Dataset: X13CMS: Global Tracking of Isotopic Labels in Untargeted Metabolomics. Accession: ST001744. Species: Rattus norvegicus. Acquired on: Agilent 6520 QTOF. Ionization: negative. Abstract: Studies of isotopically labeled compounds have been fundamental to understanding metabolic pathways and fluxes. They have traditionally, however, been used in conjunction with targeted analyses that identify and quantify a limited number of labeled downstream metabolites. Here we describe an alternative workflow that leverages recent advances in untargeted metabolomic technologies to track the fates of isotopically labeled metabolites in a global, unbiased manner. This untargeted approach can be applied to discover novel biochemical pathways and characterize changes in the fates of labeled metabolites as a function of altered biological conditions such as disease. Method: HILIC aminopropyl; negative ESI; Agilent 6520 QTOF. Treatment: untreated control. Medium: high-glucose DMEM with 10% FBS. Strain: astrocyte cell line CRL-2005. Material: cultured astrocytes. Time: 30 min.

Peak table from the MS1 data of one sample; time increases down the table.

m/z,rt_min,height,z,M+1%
1367.973,16.35,2.4e3,-,-
212.057,16.37,3.5e3,-,-
1243.970,16.37,3.1e3,-,-
1167.004,16.37,2.4e3,-,-
130.051,16.40,4.6e3,-,-
1313.968,16.40,2.7e3,-,-
1226.986,16.40,2.5e3,-,-
1365.963,16.41,2.9e3,-,-
1265.490,16.43,2.7e3,-,-
871.966,16.43,2.7e3,-,-
1079.473,16.43,2.5e3,-,-
1022.020,16.46,3.4e3,-,-
903.995,16.46,3.2e3,-,-
968.489,16.46,2.8e3,-,-
1378.970,16.46,2.6e3,-,-
720.003,16.48,5.2e3,-,-
843.470,16.48,2.5e3,-,-
663.049,16.49,6.1e3,-,-
1270.951,16.49,3.3e3,-,-
556.011,16.51,3.9e3,-,-
1023.974,16.51,2.9e3,-,-
890.979,16.51,2.8e3,-,-
857.500,16.51,2.7e3,-,-
1132.490,16.51,2.7e3,-,-
1103.499,16.51,2.6e3,-,-
1440.969,16.51,2.5e3,-,-
1399.982,16.51,2.5e3,-,-
252.045,16.52,7.6e3,-,-
392.005,16.52,3.6e3,-,-
1009.487,16.52,2.9e3,-,-
1279.983,16.52,2.6e3,-,-
1340.953,16.52,2.5e3,-,-
1268.979,16.52,2.5e3,-,-
581.043,16.54,6.2e3,-,-
145.998,16.54,4.0e3,-,-
803.986,16.54,3.4e3,-,-
1212.475,16.54,2.5e3,-,-
1267.991,16.54,2.5e3,-,-
745.040,16.56,6.1e3,-,-
1433.956,16.56,2.6e3,-,-
1475.944,16.56,2.4e3,-,-
1334.963,16.57,2.9e3,-,-
1370.976,16.57,2.9e3,-,-
885.980,16.59,4.5e3,-,-
1258.956,16.59,2.5e3,-,-
413.168,16.60,9.7e3,-,-
1091.487,16.60,2.9e3,-,-
1184.498,16.60,2.7e3,-,-
1416.964,16.60,2.4e3,-,-
1395.959,16.60,2.4e3,-,-
638.012,16.62,4.5e3,-,-
881.019,16.62,3.6e3,-,-
1298.959,16.62,2.7e3,-,-
943.996,16.62,2.7e3,-,-
1354.958,16.62,2.4e3,-,-
1288.987,16.63,3.3e3,-,-
920.519,16.63,3.2e3,-,-
1445.952,16.63,2.5e3,-,-
1207.986,16.63,2.5e3,-,-
970.948,16.65,2.4e3,-,-
1452.951,16.65,2.4e3,-,-
1206.998,16.67,4.0e3,-,-
1079.468,16.67,2.7e3,-,-
859.993,16.67,2.6e3,-,-
898.501,16.67,2.6e3,-,-
941.988,16.68,2.9e3,-,-
1487.949,16.68,2.6e3,-,-
1225.979,16.68,2.5e3,-,-
1130.475,16.68,2.4e3,-,-
1297.971,16.68,2.4e3,-,-
1079.988,16.70,3.0e3,-,-
1284.457,16.70,2.4e3,-,-
803.481,16.71,3.2e3,-,-
939.498,16.71,2.7e3,-,-
940.024,16.73,3.7e3,-,-
474.009,16.73,3.5e3,-,-
920.521,16.73,2.7e3,-,-
857.499,16.73,2.6e3,-,-
1259.951,16.73,2.6e3,-,-
821.996,16.74,3.2e3,-,-
774.498,16.74,3.2e3,-,-
1446.941,16.74,2.9e3,-,-
1228.954,16.74,2.5e3,-,-
1279.973,16.74,2.5e3,-,-
858.046,16.76,6.2e3,-,-
720.979,16.76,3.0e3,-,-
673.075,16.76,2.7e3,-,-
1050.486,16.76,2.7e3,-,-
1183.496,16.76,2.5e3,-,-
837.066,16.76,2.4e3,-,-
1272.956,16.77,2.7e3,-,-
591.046,16.77,2.5e3,-,-
886.486,16.79,2.7e3,-,-
1313.961,16.79,2.6e3,-,-
932.001,16.79,2.4e3,-,-
879.514,16.81,3.5e3,-,-
1022.028,16.81,3.0e3,-,-
1464.933,16.81,2.4e3,-,-
754.076,16.82,6.5e3,-,-
1172.965,16.82,2.9e3,-,-
1231.960,16.82,2.6e3,-,-
1255.968,16.82,2.5e3,-,-
426.073,16.84,1.1e4,-,-
613.058,16.84,3.7e3,-,-
566.032,16.84,2.6e3,-,-
918.039,16.84,2.6e3,-,-
1434.937,16.84,2.4e3,1,106
181.068,16.85,1.1e4,-,-
1083.996,16.85,3.4e3,-,-
815.498,16.85,3.3e3,-,-
1079.978,16.85,3.2e3,-,-
845.486,16.85,2.8e3,-,-
1424.940,16.85,2.5e3,-,-
1067.457,16.85,2.4e3,-,-
284.049,16.87,9.4e3,-,-
531.057,16.87,3.5e3,-,-
777.056,16.87,3.4e3,-,-
424.008,16.87,2.9e3,-,-
897.992,16.87,2.9e3,-,-
1219.953,16.87,2.6e3,-,-
672.077,16.88,8.4e3,-,-
508.075,16.88,7.5e3,-,-
1037.460,16.88,2.9e3,1,90
1052.940,16.88,2.8e3,-,-
517.152,16.88,2.5e3,-,-
590.076,16.90,7.7e3,-,-
263.068,16.90,5.3e3,-,-
834.000,16.90,4.3e3,-,-
410.985,16.90,3.8e3,-,-
1022.016,16.90,3.2e3,-,-
202.047,16.90,3.2e3,-,-
815.991,16.90,2.6e3,-,-
860.946,16.90,2.5e3,-,-
1476.940,16.90,2.4e3,-,-
776.057,16.92,1.0e4,-,-
670.007,16.92,5.2e3,-,-
506.007,16.92,3.8e3,-,-
730.030,16.92,3.0e3,-,-
1235.977,16.92,2.7e3,-,-
762.485,16.92,2.5e3,-,-
942.948,16.92,2.5e3,-,-
836.078,16.93,6.5e3,-,-
1365.949,16.93,2.9e3,-,-
927.487,16.93,2.8e3,-,-
1259.937,16.93,2.5e3,-,-
1354.937,16.93,2.5e3,-,-
591.049,16.93,2.4e3,-,-
1103.996,16.93,2.4e3,-,-
435.149,16.95,8.3e3,-,-
449.055,16.95,3.5e3,-,-
844.477,16.95,3.5e3,-,-
785.992,16.95,3.0e3,-,-
1341.920,16.95,2.8e3,-,-
1393.938,16.95,2.7e3,-,-
648.033,16.95,2.6e3,-,-
838.995,16.95,2.5e3,-,-
891.962,16.95,2.4e3,-,-
1078.465,16.96,3.0e3,-,-
484.030,16.96,2.7e3,-,-
1382.950,16.96,2.6e3,1,92
997.466,16.96,2.6e3,-,-
1428.948,16.96,2.5e3,-,-
1245.948,16.96,2.4e3,-,-
915.995,16.98,3.8e3,-,-
391.121,16.98,3.1e3,-,-
888.935,16.98,3.0e3,-,-
1232.964,16.98,2.5e3,-,-
1433.943,16.98,2.5e3,-,-
1370.949,16.98,2.4e3,-,-
263.067,16.99,4.9e3,-,-
752.004,16.99,4.9e3,-,-
1054.938,16.99,3.3e3,-,-
1276.968,16.99,2.7e3,-,-
389.121,17.01,7.6e3,-,-
588.008,17.01,4.2e3,-,-
812.026,17.01,3.2e3,-,-
752.974,17.01,2.5e3,-,-
882.017,17.01,2.4e3,-,-
1190.944,17.02,2.5e3,-,-
1161.461,17.02,2.4e3,-,-
997.990,17.04,3.3e3,-,-
1072.994,17.04,2.7e3,-,-
1404.929,17.04,2.6e3,-,-
718.032,17.04,2.5e3,-,-
783.004,17.04,2.4e3,-,-
238.024,17.06,4.7e3,-,-
862.008,17.06,4.2e3,-,-
719.985,17.06,3.1e3,-,-
402.029,17.06,3.0e3,-,-
1334.942,17.06,2.7e3,-,-
1258.937,17.06,2.6e3,-,-
915.467,17.06,2.6e3,-,-
1065.945,17.07,2.9e3,-,-
955.457,17.07,2.9e3,-,-
1269.936,17.07,2.8e3,-,-
1276.936,17.07,2.6e3,-,-
1423.918,17.07,2.6e3,-,-
1171.955,17.09,3.4e3,-,-
1153.980,17.09,2.7e3,-,-
1376.947,17.09,2.5e3,-,-
834.968,17.09,2.5e3,-,-
762.475,17.09,2.5e3,-,-
1312.926,17.10,3.2e3,-,-
1020.482,17.10,2.8e3,-,-
1306.951,17.10,2.5e3,-,-
1270.932,17.12,3.2e3,-,-
1105.943,17.12,3.0e3,-,-
1218.936,17.12,3.0e3,-,-
961.509,17.12,2.7e3,-,-
897.974,17.12,2.6e3,-,-
791.944,17.12,2.5e3,-,-
949.990,17.14,3.3e3,-,-
1289.925,17.14,2.5e3,-,-
225.024,17.15,4.8e3,-,-
1246.925,17.15,2.4e3,-,-
884.465,17.17,2.9e3,-,-
1382.903,17.17,2.8e3,-,-
1301.940,17.17,2.6e3,-,-
591.980,17.18,3.4e3,-,-
1464.914,17.18,2.9e3,-,-
1224.961,17.18,2.8e3,-,-
1406.930,17.18,2.5e3,-,-
1346.950,17.18,2.4e3,-,-
948.986,17.20,4.5e3,-,-
915.957,17.20,3.4e3,-,-
1394.929,17.20,2.5e3,-,-
984.443,17.20,2.4e3,-,-
1358.913,17.20,2.4e3,-,-
1476.919,17.20,2.4e3,-,-
534.019,17.21,8.0e3,-,-
744.025,17.21,3.5e3,-,-
1141.966,17.21,3.1e3,-,-
1112.967,17.21,2.6e3,-,-
1247.938,17.21,2.6e3,-,-
1257.916,17.21,2.6e3,-,-
1031.976,17.21,2.6e3,-,-
616.020,17.23,8.9e3,-,-
881.011,17.23,3.1e3,-,-
1206.966,17.23,3.0e3,-,-
803.467,17.23,2.8e3,-,-
1288.940,17.23,2.8e3,-,-
825.999,17.24,4.7e3,-,-
833.979,17.24,3.2e3,-,-
732.971,17.24,3.2e3,-,-
997.970,17.24,3.0e3,-,-
940.001,17.24,2.8e3,-,-
370.014,17.26,7.8e3,-,-
509.021,17.26,5.7e3,-,-
79.958,17.26,5.1e3,-,-
784.989,17.26,4.2e3,-,-
943.983,17.26,3.0e3,-,-
452.017,17.27,8.4e3,-,-
844.961,17.27,3.5e3,-,-
1025.962,17.27,3.2e3,-,-
843.464,17.27,2.8e3,-,-
1184.969,17.27,2.7e3,-,-
1335.925,17.27,2.5e3,1,87
780.019,17.29,6.5e3,-,-
1188.939,17.29,3.5e3,-,-
914.460,17.29,3.0e3,-,-
1260.932,17.29,2.7e3,-,-
698.020,17.31,7.3e3,-,-
1043.994,17.31,2.7e3,-,-
1259.907,17.31,2.7e3,-,-
752.960,17.31,2.6e3,-,-
1061.965,17.31,2.4e3,-,-
574.989,17.32,7.2e3,-,-
288.012,17.32,5.7e3,-,-
953.953,17.32,3.7e3,-,-
941.951,17.32,2.8e3,-,-
1298.925,17.32,2.7e3,-,-
1023.947,17.32,2.7e3,-,-
1352.907,17.32,2.7e3,-,-
1287.892,17.32,2.6e3,-,-
916.961,17.32,2.5e3,-,-
1119.452,17.32,2.4e3,-,-
1030.975,17.34,3.3e3,-,-
1102.972,17.34,3.1e3,-,-
996.461,17.34,3.0e3,-,-
263.063,17.34,2.9e3,-,-
1071.979,17.34,2.7e3,-,-
1079.954,17.34,2.6e3,-,-
815.971,17.34,2.6e3,-,-
663.040,17.35,4.5e3,-,-
985.980,17.35,2.5e3,-,-
1434.910,17.35,2.4e3,-,-
181.965,17.37,5.4e3,-,-
1258.907,17.37,3.4e3,-,-
744.002,17.37,3.1e3,-,-
885.466,17.37,3.0e3,-,-
1211.946,17.37,2.6e3,1,112
1342.927,17.37,2.5e3,-,-
861.991,17.39,4.3e3,-,-
1106.922,17.39,3.3e3,-,-
509.984,17.39,3.2e3,-,-
900.940,17.39,2.7e3,-,-
739.985,17.39,2.7e3,-,-
1170.938,17.39,2.7e3,-,-
1176.914,17.39,2.6e3,-,-
1055.928,17.39,2.5e3,-,-
1299.909,17.40,3.1e3,1,110
1264.944,17.40,3.1e3,-,-
1288.915,17.40,3.1e3,-,-
982.940,17.40,3.0e3,-,-
815.955,17.40,2.6e3,-,-
973.924,17.40,2.5e3,-,-
694.034,17.42,5.9e3,-,-
492.987,17.42,4.7e3,-,-
784.987,17.42,4.0e3,-,-
1147.936,17.42,3.1e3,-,-
587.984,17.42,3.0e3,-,-
1370.904,17.42,3.0e3,-,-
873.456,17.42,3.0e3,-,-
1247.914,17.42,2.7e3,-,-
1187.935,17.42,2.5e3,-,-
1463.911,17.42,2.5e3,-,-
903.435,17.42,2.5e3,-,-
908.494,17.42,2.3e3,-,-
755.995,17.43,5.0e3,-,-
953.940,17.43,4.5e3,-,-
673.981,17.43,4.3e3,-,-
1218.902,17.43,4.0e3,-,-
1329.887,17.43,3.2e3,-,-
1216.907,17.43,2.9e3,-,-
1065.924,17.45,3.4e3,-,-
1134.919,17.45,3.4e3,-,-
1230.925,17.45,3.0e3,-,-
897.962,17.45,2.7e3,-,-
1112.913,17.45,2.6e3,-,-
1252.916,17.45,2.5e3,-,-
656.991,17.46,9.3e3,-,-
1106.942,17.46,3.3e3,-,-
1189.950,17.46,3.1e3,-,-
1452.892,17.46,2.6e3,-,-
345.014,17.48,1.0e4,-,-
866.979,17.48,4.5e3,-,-
1124.973,17.48,3.3e3,-,-
1323.917,17.48,2.6e3,1,102
1260.904,17.48,2.6e3,-,-
1340.908,17.48,2.6e3,-,-
1276.901,17.48,2.5e3,-,-
849.907,17.48,2.5e3,-,-
1112.885,17.49,3.2e3,-,-
1219.900,17.49,2.8e3,-,-
1289.891,17.49,2.5e3,-,-
1066.431,17.49,2.5e3,-,-
1330.892,17.49,2.5e3,-,-
1164.910,17.49,2.5e3,1,102
720.968,17.51,3.9e3,-,-
1240.916,17.51,3.2e3,1,102
997.949,17.51,2.9e3,-,-
1248.888,17.51,2.7e3,-,-
1177.903,17.51,2.6e3,-,-
814.481,17.51,2.5e3,-,-
1346.893,17.51,2.4e3,-,-
1272.917,17.51,2.4e3,-,-
866.960,17.53,3.9e3,-,-
873.943,17.53,3.7e3,-,-
1107.950,17.53,3.3e3,-,-
201.037,17.53,3.1e3,-,-
1328.891,17.53,2.7e3,-,-
1440.877,17.53,2.6e3,-,-
1358.886,17.53,2.5e3,-,-
826.997,17.54,2.8e3,-,-
867.976,17.54,2.6e3,-,-
1064.927,17.54,2.6e3,-,-
1281.914,17.54,2.6e3,-,-
707.937,17.54,2.5e3,-,-
908.979,17.54,2.5e3,-,-
1364.907,17.54,2.4e3,-,-
696.936,17.54,2.4e3,-,-
181.008,17.56,1.0e4,-,-
942.928,17.56,4.6e3,-,-
1101.965,17.56,3.4e3,-,-
1106.914,17.56,3.1e3,-,-
939.982,17.56,2.8e3,-,-
862.017,17.56,2.7e3,-,-
1193.888,17.56,2.4e3,-,-
1136.908,17.57,4.1e3,-,-
1053.912,17.57,3.9e3,-,-
837.973,17.57,3.9e3,-,-
1247.883,17.57,3.0e3,-,-
1176.897,17.57,2.9e3,-,-
591.021,17.57,2.5e3,-,-
1000.902,17.57,2.5e3,-,-
967.969,17.57,2.4e3,-,-
215.032,17.57,2.4e3,-,-
1146.926,17.57,2.4e3,-,-
1043.967,17.57,2.4e3,-,-
901.923,17.59,4.8e3,-,-
612.054,17.59,3.2e3,-,-
1094.904,17.59,3.2e3,-,-
832.453,17.59,3.1e3,-,-
1189.913,17.59,2.7e3,-,-
1230.908,17.59,2.6e3,-,-
1322.907,17.59,2.6e3,-,-
1093.914,17.59,2.5e3,-,-
1393.904,17.59,2.5e3,-,-
913.448,17.59,2.4e3,-,-
1277.881,17.59,2.4e3,-,-
